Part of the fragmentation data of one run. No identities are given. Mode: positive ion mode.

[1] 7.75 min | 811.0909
752.5892, 14
751.5839, 100
750.5839, 9
750.5504, 3
628.5909, 7
627.5909, 64
626.5911, 12
184.0728, 11

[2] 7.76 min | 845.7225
845.7217, 26
787.6716, 100
184.0731, 15

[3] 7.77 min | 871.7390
871.7418, 17
813.6877, 100
184.0733, 13

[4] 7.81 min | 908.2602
850.6623, 100
371.1021, 4
355.0705, 3
184.0726, 7

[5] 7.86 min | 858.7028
858.7003, 17
800.6532, 100
799.5401, 3
798.1116, 4
717.6303, 3
675.5206, 3
184.0703, 16

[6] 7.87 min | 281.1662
281.1652, 27
207.0905, 21
206.0888, 7
205.0839, 4
151.0276, 100
150.0267, 81
149.0233, 50
123.0359, 3
122.0341, 4
121.0284, 5

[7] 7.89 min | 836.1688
836.1639, 7
777.5974, 100
776.5945, 68
653.6061, 56
652.6035, 51

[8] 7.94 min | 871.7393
871.7383, 21
813.6871, 100
184.0744, 13

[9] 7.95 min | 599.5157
599.5200, 100
321.1735, 6
209.0796, 1
59.0732, 4
59.0627, 14

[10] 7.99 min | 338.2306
303.1625, 10
69.0723, 6
60.0849, 22
60.0678, 15
59.0619, 100
57.0793, 6

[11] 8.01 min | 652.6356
652.6327, 100
634.6078, 4
576.5562, 3
575.5057, 23
407.3252, 5
379.2866, 36
355.2862, 25
337.2694, 6
263.2425, 8
59.0620, 10

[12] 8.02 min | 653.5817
635.6165, 43
618.5579, 45
577.5745, 46
576.5557, 33
576.5129, 39
380.2876, 100
379.2837, 97
356.2837, 70
355.2825, 72
59.0619, 49

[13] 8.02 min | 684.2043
684.2036, 100
429.0893, 21
400.9801, 2
355.0715, 9
341.0190, 14
295.1028, 1
281.0506, 2
267.0007, 2
221.0845, 4
207.0325, 2

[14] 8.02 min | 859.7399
859.7374, 21
801.6854, 100
184.0726, 15

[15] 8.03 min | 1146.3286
1146.3359, 100
1111.2767, 4
824.6758, 6
823.7032, 14
519.1426, 5
503.1195, 6
445.1196, 8
429.0889, 5
371.0969, 9
355.0715, 7

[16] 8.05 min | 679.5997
679.5925, 100
662.5513, 5
621.5901, 2
603.5908, 6
602.5894, 5
602.5175, 3
382.3089, 3
381.3056, 3
380.2885, 6
59.0620, 37

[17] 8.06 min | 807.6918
807.6910, 100
748.6189, 14
748.5518, 2
748.4949, 1
643.5259, 1
624.6348, 7
624.5670, 1
624.5470, 2
624.5084, 1
184.0719, 2

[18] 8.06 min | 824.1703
824.1683, 8
765.5964, 85
764.5925, 100
641.6019, 39
640.5984, 56
618.6166, 5
184.0725, 4

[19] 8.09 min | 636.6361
636.6408, 100
619.5264, 4
618.6516, 6
618.6195, 35
600.6115, 7
339.2849, 8
337.2756, 4
282.2880, 4
264.2674, 18
59.0632, 10

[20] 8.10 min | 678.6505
678.6522, 100
661.5369, 2
620.6003, 2
602.5865, 2
601.5222, 5
580.5342, 2
573.4746, 1
381.3008, 6
379.2856, 7
59.0618, 8

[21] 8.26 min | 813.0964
809.6790, 7
809.6187, 9
809.5946, 8
794.6934, 100
788.6282, 7
787.6555, 22
632.6334, 49
614.6194, 18
264.2679, 16
184.0729, 46

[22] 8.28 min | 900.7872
900.7898, 100
842.6447, 6
841.6093, 82
840.7015, 8
837.6904, 6
815.7141, 18
815.6726, 6
717.6168, 19
695.6296, 4
184.0704, 7

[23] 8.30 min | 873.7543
873.7532, 21
815.7014, 100
184.0727, 13

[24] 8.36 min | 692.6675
692.6650, 100
616.6009, 2
414.2700, 27
413.2672, 18
302.1452, 5
301.1416, 7
59.0627, 6

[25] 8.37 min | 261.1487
160.0021, 19
141.0034, 27
140.0033, 4
99.9793, 36
98.9777, 100
59.0634, 9

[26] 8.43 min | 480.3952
480.3962, 100
463.3932, 2
463.3719, 7
167.9923, 27
90.0979, 2
89.1165, 26
88.1134, 62

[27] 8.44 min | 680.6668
680.6689, 100
663.4567, 61
607.3910, 18
604.5988, 5
575.5072, 6
551.3270, 13
495.2675, 12
407.3204, 5
383.3157, 4
59.0627, 12

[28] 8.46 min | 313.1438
296.2256, 4
296.2074, 12
222.1154, 4
205.0855, 32
149.0220, 100
121.0294, 7
91.0544, 67
65.0446, 5
59.0620, 3

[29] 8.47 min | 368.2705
368.2667, 100
351.2544, 8
323.3098, 21
281.0884, 6
199.9709, 6
165.9831, 4
102.0895, 8
90.1151, 8
89.1163, 50
88.1123, 89

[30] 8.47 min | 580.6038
580.5974, 74
563.5869, 10
563.5358, 4
562.5898, 20
517.4736, 5
312.3266, 8
302.1441, 100
301.1417, 100
268.3000, 14

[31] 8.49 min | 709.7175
709.7166, 100
664.4611, 3
622.6564, 1
622.6171, 3
604.6506, 1
604.6084, 11
496.2553, 1
236.2372, 2
88.1126, 16
59.0629, 2

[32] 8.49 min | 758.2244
758.2213, 100
503.1061, 13
429.0869, 9
415.0384, 4
355.0700, 6
341.0189, 6
281.0508, 15
221.0818, 3
207.0306, 2
184.0723, 7

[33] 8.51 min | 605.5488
587.5883, 22
335.1747, 24
279.1167, 28
265.2734, 10
265.2560, 18
264.2707, 29
241.0636, 9
237.2425, 47
236.2358, 100
223.0530, 17

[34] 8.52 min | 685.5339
685.5394, 100
650.6042, 2
597.4954, 1
575.5108, 1
429.3000, 1
429.2817, 1
407.3297, 1
342.0152, 1
301.2140, 1

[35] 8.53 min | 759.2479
504.1086, 47
430.0938, 21
429.0880, 13
415.0355, 14
356.0699, 14
342.0219, 15
341.0162, 23
282.0526, 24
281.0504, 40
184.0725, 100

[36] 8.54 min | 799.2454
799.2510, 100
635.6136, 2
462.3699, 2
392.2887, 17
391.2898, 13
184.0733, 10
167.0408, 2
149.0243, 4
113.1326, 2
59.0627, 6

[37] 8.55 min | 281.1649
281.1668, 25
207.0910, 19
206.0900, 9
205.0841, 3
151.0281, 100
150.0261, 82
149.0233, 51
123.0339, 3
122.0333, 3
121.0283, 3

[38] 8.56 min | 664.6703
664.6703, 100
646.6393, 14
629.5331, 3
608.3939, 17
552.3343, 13
496.2686, 11
495.2667, 4
440.2094, 3
279.2889, 2
59.0626, 8

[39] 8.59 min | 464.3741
447.1212, 26
434.3359, 10
431.0872, 8
391.2809, 17
343.0117, 10
223.0582, 4
102.1240, 4
74.0983, 100

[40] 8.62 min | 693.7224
693.7292, 29
676.6790, 17
658.5866, 32
579.5446, 18
415.2738, 100
414.2944, 16
414.2701, 77
413.2663, 62
302.1478, 39
301.1428, 16

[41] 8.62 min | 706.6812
706.6887, 100
689.5704, 4
689.5485, 3
547.4779, 22
461.3571, 5
433.3331, 6
411.3420, 4
409.3269, 7
385.3468, 12
59.0633, 5

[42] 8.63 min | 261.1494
244.1592, 16
160.0341, 13
160.0011, 7
158.9913, 27
141.0007, 50
140.0054, 28
99.9793, 21
98.9749, 100

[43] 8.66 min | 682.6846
682.6859, 41
665.6147, 5
665.4626, 100
609.4036, 22
608.4115, 6
553.3375, 12
552.3235, 4
497.2795, 10
496.2738, 7
369.3569, 4

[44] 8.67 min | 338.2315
280.0995, 9
279.1559, 4
256.2590, 6
211.2095, 3
100.0752, 4
60.0813, 18
60.0667, 14
60.0582, 4
59.0625, 100

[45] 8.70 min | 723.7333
723.7373, 100
706.5001, 6
663.4515, 45
636.6452, 4
618.6154, 10
607.4078, 6
607.3843, 5
551.3364, 8
495.2680, 7
88.1127, 18

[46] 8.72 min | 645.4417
645.4445, 100
627.6595, 1
627.6217, 1
459.2841, 1
401.2238, 1
367.2479, 1
289.1055, 1
278.2836, 1
264.2744, 1
262.2544, 1

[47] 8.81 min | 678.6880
678.6889, 100
661.6938, 4
661.6492, 5
661.4456, 9
660.6589, 10
643.6529, 2
580.5430, 14
292.2948, 2
291.2333, 2
59.0624, 7

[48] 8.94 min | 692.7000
692.7071, 100
674.6692, 2
414.2721, 51
413.2688, 33
302.1468, 11
301.1420, 15
59.0632, 8

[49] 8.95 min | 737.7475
737.7535, 100
720.5876, 3
720.5329, 1
702.5900, 2
702.5665, 3
650.6497, 6
632.6368, 12
579.5322, 5
264.2730, 2
88.1127, 17

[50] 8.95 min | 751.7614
751.7675, 86
711.4008, 4
710.3890, 100
646.6570, 14
102.1288, 7
89.1171, 7
88.1136, 64

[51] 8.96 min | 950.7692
950.7724, 100
933.7510, 5
892.7026, 6
890.6259, 7
868.7294, 3
672.6301, 77
560.5127, 2
301.1451, 5
59.0614, 2

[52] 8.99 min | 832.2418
832.2393, 100
773.5141, 3
649.5195, 3
601.5106, 2
575.5030, 3
503.1094, 3
429.0905, 4
355.0711, 19
281.0532, 6
221.0859, 3

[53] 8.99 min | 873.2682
873.2674, 100
855.7675, 1
815.7334, 1
786.6011, 21
577.4996, 1
575.4894, 2
574.4866, 1
185.0755, 2
184.0716, 11
59.0616, 4

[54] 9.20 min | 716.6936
716.6938, 100
59.0627, 15

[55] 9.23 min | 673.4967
656.6357, 6
639.6148, 3
638.6188, 100
358.3420, 16

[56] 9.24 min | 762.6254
745.6423, 3
702.6064, 7
680.6236, 100
601.5229, 15
573.4881, 7
491.4117, 7
465.3939, 21
463.3775, 11
184.0734, 5

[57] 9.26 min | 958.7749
680.6217, 100
663.4601, 6
301.1423, 24

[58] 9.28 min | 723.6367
723.6423, 93
688.6290, 14
663.4576, 100
636.6698, 21
607.4037, 8
607.3823, 14
551.3379, 12
495.2645, 12
88.1132, 58
59.0632, 8

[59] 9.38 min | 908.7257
908.7375, 100
891.7105, 12
873.7053, 1
623.4996, 3
611.4720, 2
601.5186, 9
599.5036, 17
597.4864, 21
573.4847, 1
337.2720, 1

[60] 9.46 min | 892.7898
875.7388, 61
857.7574, 78
619.5248, 26
603.5338, 100
601.5192, 40
597.4821, 35
596.4753, 28
593.5086, 23
577.5181, 48
575.5032, 84

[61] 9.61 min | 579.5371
579.5349, 15
301.1416, 100

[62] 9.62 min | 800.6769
800.6805, 100
795.6516, 2
782.7510, 1
782.7010, 2
600.5048, 1
577.5186, 32
527.4088, 12
520.5125, 1
501.3931, 7
161.1323, 2

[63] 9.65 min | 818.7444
801.6853, 79
603.5271, 21
601.5108, 87
600.5066, 53
573.4811, 23
523.4639, 32
522.4604, 28
521.4495, 100
520.4442, 94
519.4370, 52

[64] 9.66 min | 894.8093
891.8909, 5
877.7212, 100
859.7087, 12
601.5107, 17
600.5095, 14
599.4967, 100
598.4933, 81
597.4832, 75
596.4774, 44
595.4732, 16

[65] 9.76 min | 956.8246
956.8111, 100
898.6929, 8
874.6948, 81
873.6888, 3

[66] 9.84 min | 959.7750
959.7872, 100
901.7245, 16
899.7125, 25
899.6249, 1
874.6952, 5
59.0623, 3

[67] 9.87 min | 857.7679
840.7198, 86
822.7036, 11
600.5063, 89
599.5032, 38
598.4945, 62
597.4876, 24
562.4912, 68
561.4888, 37
560.4762, 100
559.4747, 52

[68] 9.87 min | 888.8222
871.7392, 27
615.5011, 5
603.5355, 19
601.5191, 30
589.4835, 5
577.5195, 100
575.5030, 38
573.4872, 3
88.1129, 9

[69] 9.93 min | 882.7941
865.7180, 100
847.7120, 12
601.5220, 10
599.5044, 26
597.4866, 50
587.5035, 71
585.4882, 73
583.4719, 14
198.0837, 12
197.0809, 28

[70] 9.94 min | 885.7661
885.7579, 100
882.9300, 1
882.8566, 1
868.7368, 1
59.0629, 11

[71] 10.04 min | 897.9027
894.9102, 7
880.7466, 100
862.7385, 18
602.5209, 56
601.5185, 41
600.5051, 76
599.5019, 54
598.4907, 54
597.4874, 38
261.2216, 8

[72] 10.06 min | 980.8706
980.8656, 100
963.6748, 1
102.1283, 15

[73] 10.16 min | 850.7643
850.7656, 100
833.7451, 4
578.5190, 6
577.5086, 11
576.5010, 12
575.4928, 6
553.5009, 6
552.5034, 7
551.4952, 7
550.4825, 5

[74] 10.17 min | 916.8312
916.8216, 100
899.7657, 14
856.7554, 2
617.5097, 2
615.4994, 2
605.5526, 48
603.5363, 7
601.5168, 7
88.1128, 7

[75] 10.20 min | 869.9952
852.7213, 68
782.5898, 63
599.4964, 70
597.4969, 100
575.5076, 88
574.4813, 49
573.5048, 47
266.2759, 43
265.2632, 38
264.2702, 48

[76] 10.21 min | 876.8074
859.7589, 87
603.5183, 55
602.5135, 84
601.5115, 50
580.5294, 22
579.5192, 72
578.5151, 100
577.5093, 87
576.5045, 52
575.4979, 21

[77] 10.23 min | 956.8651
956.8654, 100
102.1282, 20
88.1133, 1
74.0976, 1

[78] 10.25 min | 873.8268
856.7502, 81
602.5228, 21
600.5078, 100
599.5040, 58
578.5236, 71
577.5200, 41
576.5069, 92
575.5043, 63
574.4922, 57
573.4896, 32

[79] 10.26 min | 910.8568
893.7609, 32
892.8491, 66
828.7151, 9
623.5051, 29
613.5186, 23
612.6091, 10
611.5064, 9
591.5371, 14
589.5209, 100
287.2387, 9

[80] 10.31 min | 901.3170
901.3225, 24
884.7764, 23
883.7660, 31
627.5251, 24
604.5374, 32
603.5350, 49
602.5225, 62
601.5186, 100
579.5259, 70
578.5245, 58

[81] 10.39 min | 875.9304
858.7656, 59
604.5356, 19
603.5404, 13
602.5229, 100
601.5189, 73
578.5217, 94
577.5182, 70
576.5069, 90
575.5032, 71
263.2375, 10

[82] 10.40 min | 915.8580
614.8965, 4
613.8923, 34
612.8880, 85
611.8809, 100
610.8753, 28
59.0624, 11

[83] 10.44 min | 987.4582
905.7580, 100
88.1133, 10

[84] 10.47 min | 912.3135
912.3190, 100
905.7592, 11
894.8775, 27
625.5135, 8
611.8842, 7
610.8747, 8
609.8680, 15
608.8633, 17
607.8542, 12
591.5344, 24

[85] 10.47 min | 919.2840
919.2788, 6
615.9047, 7
614.8970, 100
613.8929, 57
612.8782, 4

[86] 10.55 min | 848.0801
602.5245, 32
576.5091, 41
575.4944, 100
574.4962, 31
573.5232, 21
552.5048, 20
551.5026, 45
550.4856, 66
548.4650, 71
547.4769, 25

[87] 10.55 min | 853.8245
836.7681, 3
580.5299, 85
579.5276, 100
578.5237, 52
577.5193, 11
554.5133, 44
553.5108, 57
552.5056, 36
551.5027, 10

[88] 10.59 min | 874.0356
856.7549, 34
601.5247, 20
600.5096, 65
599.5046, 32
578.5200, 10
577.5239, 23
576.5109, 100
575.5056, 77
574.4973, 11
573.4890, 9

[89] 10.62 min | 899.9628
882.7714, 58
626.5164, 8
604.5302, 9
603.5287, 8
602.5234, 100
601.5206, 61
600.5073, 73
599.5058, 34
578.5273, 9
577.5059, 8

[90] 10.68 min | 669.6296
669.6304, 73
372.3633, 48
371.3598, 100
370.3567, 83
369.3534, 24

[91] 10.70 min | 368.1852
323.3270, 5
147.1181, 4
90.1215, 9
89.1159, 49
88.1131, 100

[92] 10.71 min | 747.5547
747.5659, 100
687.7429, 1
379.2935, 3
379.2111, 10
369.3516, 20
319.1942, 18
261.2632, 1
259.2446, 2
161.1327, 2
121.0983, 1

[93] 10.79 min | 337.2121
337.2106, 43
254.1450, 3
59.0623, 100

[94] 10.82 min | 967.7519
967.7537, 100
950.8322, 2
909.7910, 35
907.7618, 2
885.7795, 2
866.8199, 17
600.4996, 2
579.5332, 7
119.0272, 5
118.0859, 2

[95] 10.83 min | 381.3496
381.3534, 63
255.2174, 4
161.1312, 4
159.1138, 3
149.1332, 4
103.1310, 44
102.1286, 100
60.0829, 4

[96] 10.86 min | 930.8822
913.8248, 21
657.5809, 12
633.5829, 87
631.5669, 100
629.5519, 35
605.5509, 11
603.5357, 30
601.5204, 82
575.5028, 6
573.4887, 5

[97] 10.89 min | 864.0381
846.8036, 19
604.5434, 4
590.5587, 100
589.5551, 41
578.5219, 22
577.5154, 9
576.5049, 3
566.5569, 3
564.5438, 88
563.5419, 42

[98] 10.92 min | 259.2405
259.2442, 100
242.2218, 8
203.1780, 19
161.1349, 14
158.0137, 41
149.1315, 12
135.1187, 7
133.0893, 6
119.0880, 12
98.9758, 17

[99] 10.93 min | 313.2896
313.2881, 100
296.1255, 8
269.0432, 16
226.9803, 11
205.0857, 50
175.1510, 6
159.1125, 6
149.0236, 94
105.0299, 7
91.0562, 86

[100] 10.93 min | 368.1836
323.3147, 4
102.0921, 3
90.1181, 4
89.1164, 44
88.1138, 100

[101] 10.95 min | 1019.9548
1019.9533, 100
937.8213, 5
912.7916, 1
737.7111, 2
737.6795, 2
651.6139, 2
369.3510, 34

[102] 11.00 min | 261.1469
201.1714, 37
160.0406, 100
159.0336, 17
141.0066, 31
99.9789, 40
98.9818, 92
98.9737, 26
95.0895, 39

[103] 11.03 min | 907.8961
634.5863, 21
633.5802, 9
608.5694, 63
607.5674, 31
606.5544, 100
605.5515, 49
578.5233, 14
577.5157, 9

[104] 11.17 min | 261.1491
242.9644, 32
201.1841, 10
201.0730, 19
201.0630, 10
160.0279, 9
159.0278, 26
141.0062, 32
112.9588, 7
99.9828, 44
98.9750, 100

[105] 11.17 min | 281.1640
281.1639, 29
207.0914, 19
206.0905, 10
205.0895, 3
151.0284, 100
150.0261, 82
149.0227, 58
123.0335, 4
122.0320, 4
121.0285, 4

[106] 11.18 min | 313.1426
313.1451, 58
299.2450, 6
296.1874, 10
269.0449, 7
269.0297, 7
239.0689, 5
205.0870, 28
187.0291, 5
149.0233, 100
91.0540, 58

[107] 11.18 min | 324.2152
307.1498, 26
279.1599, 100
264.9995, 61
264.9788, 41
264.0033, 16
204.9865, 29
151.9688, 18
149.0345, 55
149.0224, 75
86.0945, 9

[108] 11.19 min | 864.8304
847.8206, 13
829.8375, 12
806.5767, 9
591.5675, 100
591.5096, 14
577.5256, 28
565.5836, 8
565.5507, 48
565.5167, 13
563.5518, 14

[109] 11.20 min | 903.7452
903.7486, 100
886.7900, 2
630.5501, 1
623.5043, 1
606.5557, 4
605.5446, 2
604.5395, 19
603.5333, 9
602.5253, 6
601.5245, 2

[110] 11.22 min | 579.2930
579.2947, 20
301.1413, 100

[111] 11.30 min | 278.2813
218.0700, 10
205.0847, 20
158.0120, 42
149.0227, 100
121.0280, 7
98.9753, 19

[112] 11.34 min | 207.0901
190.0737, 19
165.9649, 100
165.9377, 13
162.9909, 13
150.0253, 21
148.0678, 17
132.1381, 8
129.9552, 8
124.9418, 12
80.9513, 19

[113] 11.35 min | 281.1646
281.1647, 23
207.0914, 19
206.0884, 10
205.0847, 4
151.0278, 100
150.0263, 75
149.0228, 54
122.0320, 3

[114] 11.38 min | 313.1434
313.1480, 53
296.1985, 4
281.2526, 4
269.0353, 17
239.0668, 5
226.9891, 5
205.0842, 32
149.0222, 100
105.0294, 8
91.0545, 81

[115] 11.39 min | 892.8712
892.8654, 100
875.8480, 8
857.7388, 5
857.7014, 4
827.6523, 5
647.6281, 5
619.6018, 52
593.5916, 37
591.5732, 10
577.5181, 7

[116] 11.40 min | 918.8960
901.8651, 25
647.6389, 11
645.6167, 100
621.6185, 59
619.6030, 80
617.5878, 7
614.8858, 7
613.8879, 4
603.5392, 10
575.4996, 17

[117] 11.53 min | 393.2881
393.2918, 100
281.1647, 13
280.1629, 8
169.0388, 8
168.0376, 10
167.0335, 11
151.0277, 52
150.0257, 87
149.0232, 92
71.0871, 5

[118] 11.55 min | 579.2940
579.2896, 22
301.1416, 100

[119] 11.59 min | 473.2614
473.2658, 100
415.2791, 3
414.2822, 2
414.2665, 4
413.2672, 43
378.9188, 2
301.1398, 5
226.9953, 1
88.1114, 3
59.0621, 12

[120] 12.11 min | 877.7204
877.7323, 100
860.7841, 1
604.5397, 11
603.5348, 5
597.4895, 1
580.5366, 1
579.5341, 1
578.5242, 17
577.5214, 9
576.5073, 1

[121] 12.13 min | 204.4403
187.0966, 17
186.9927, 63
169.9669, 100
169.0850, 26
151.0766, 10
149.0233, 11
127.9554, 61
123.0816, 17
103.9552, 11
85.9461, 7

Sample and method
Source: Homo sapiens
Study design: Plasma from bariatric weight loss clinic patients with different glycemic status (normoglycemic, pre-diabetic, diabetic) and with or without neuropathy was profiled by untargeted metabolomics. The design allows comparing glycemic groups and neuropathy status.
Neuropathy: absent
Material: plasma
Method: reversed-phase LC-MS positive mode QTOF
Clinical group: diabetic
Project: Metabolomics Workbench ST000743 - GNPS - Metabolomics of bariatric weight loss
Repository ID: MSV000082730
